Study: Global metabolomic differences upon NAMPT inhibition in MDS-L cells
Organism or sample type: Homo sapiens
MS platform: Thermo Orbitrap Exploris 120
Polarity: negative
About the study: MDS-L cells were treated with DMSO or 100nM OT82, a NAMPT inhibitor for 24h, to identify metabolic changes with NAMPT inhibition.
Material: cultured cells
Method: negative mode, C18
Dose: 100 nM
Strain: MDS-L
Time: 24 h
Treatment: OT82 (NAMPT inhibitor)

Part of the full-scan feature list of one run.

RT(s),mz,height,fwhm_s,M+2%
225,373.150,4.8e4,3,-
225,443.142,4.6e4,3,-
225,300.098,4.5e4,3,-
225,136.991,4.0e4,3,-
225,747.517,3.6e4,3,-
225,788.545,3.0e5,3,-
225,137.036,2.1e5,2,-
225,341.109,1.8e5,2,-
225,155.874,1.6e5,3,-
225,189.077,1.5e5,3,-
225,760.513,1.5e5,3,-
225,161.936,1.4e5,2,-
225,835.534,1.3e5,3,-
225,449.294,1.1e5,4,-
225,810.529,9.9e4,4,-
225,183.066,9.4e4,2,-
225,281.249,9.2e4,2,-
225,233.103,8.8e4,3,-
225,232.925,8.2e4,2,-
225,377.299,8.0e4,4,-
225,247.119,7.8e4,2,-
225,345.028,7.7e4,7,-
225,377.086,7.7e4,1,-
225,786.529,7.3e4,2,-
225,459.045,7.0e4,1,-
225,387.114,6.2e4,2,-
225,724.520,6.1e4,4,-
225,211.059,6.1e4,3,-
225,313.129,5.6e4,3,-
225,269.103,5.5e4,3,-
225,222.121,5.1e4,6,-
225,687.578,4.8e4,2,-
225,197.082,4.8e4,3,-
225,211.134,4.6e4,5,-
225,315.018,4.6e4,2,-
225,333.119,4.5e4,2,-
225,389.182,4.5e4,2,-
225,403.289,3.6e4,4,-
226,351.203,3.9e5,2,-
226,167.837,1.7e5,1,-
226,169.834,1.4e5,1,-
226,377.290,1.0e5,4,-
226,257.139,1.0e5,4,-
226,317.161,7.8e4,3,-
226,812.545,7.6e4,3,-
226,260.971,7.3e4,2,-
226,245.139,7.1e4,3,-
226,579.357,6.1e4,4,-
226,179.056,4.7e4,7,-
226,766.539,2.0e5,4,-
226,500.278,1.7e5,3,-
226,738.508,9.8e4,3,-
226,287.150,6.5e4,6,-
226,816.576,6.3e4,2,-
226,167.033,5.8e4,1,-
226,259.155,5.0e4,4,-
226,347.171,2.8e4,1,-
226,173.082,4.1e5,2,-
226,187.098,4.0e5,2,-
226,748.529,2.2e5,3,-
226,720.498,1.5e5,3,-
226,764.523,1.4e5,3,-
226,844.608,8.2e4,3,-
226,746.513,7.4e4,4,-
226,761.517,5.7e4,2,-
226,852.613,5.5e4,2,-
226,614.358,4.9e4,2,-
226,714.508,4.7e4,2,-
226,122.024,4.5e4,1,-
226,157.872,4.5e4,2,-
226,672.497,3.7e4,2,-
226,211.098,3.1e4,2,-
226,792.576,4.2e5,3,11
226,818.592,3.4e5,3,14
226,75.009,1.6e5,4,-
226,840.576,1.3e5,3,-
226,804.576,1.1e5,3,-
226,764.545,1.1e5,3,-
226,208.935,1.1e5,2,-
226,762.529,7.4e4,2,-
226,838.560,7.3e4,4,-
226,790.560,7.1e4,3,-
226,866.592,6.2e4,2,-
226,461.375,5.6e4,2,-
226,868.607,5.4e4,2,-
226,871.691,5.2e4,2,-
226,759.566,5.1e4,3,-
226,802.597,4.6e4,2,-
226,826.560,4.6e4,2,-
226,286.912,3.2e4,2,-
227,464.375,2.4e5,2,-
227,778.560,1.2e5,3,-
227,826.597,6.4e4,2,-
227,210.931,6.0e4,2,-
227,761.582,5.5e4,3,-
227,158.910,4.0e4,2,-
227,171.028,1.5e5,2,-
227,164.929,1.5e5,2,-
227,188.018,1.5e5,1,-
227,201.113,1.3e5,4,-
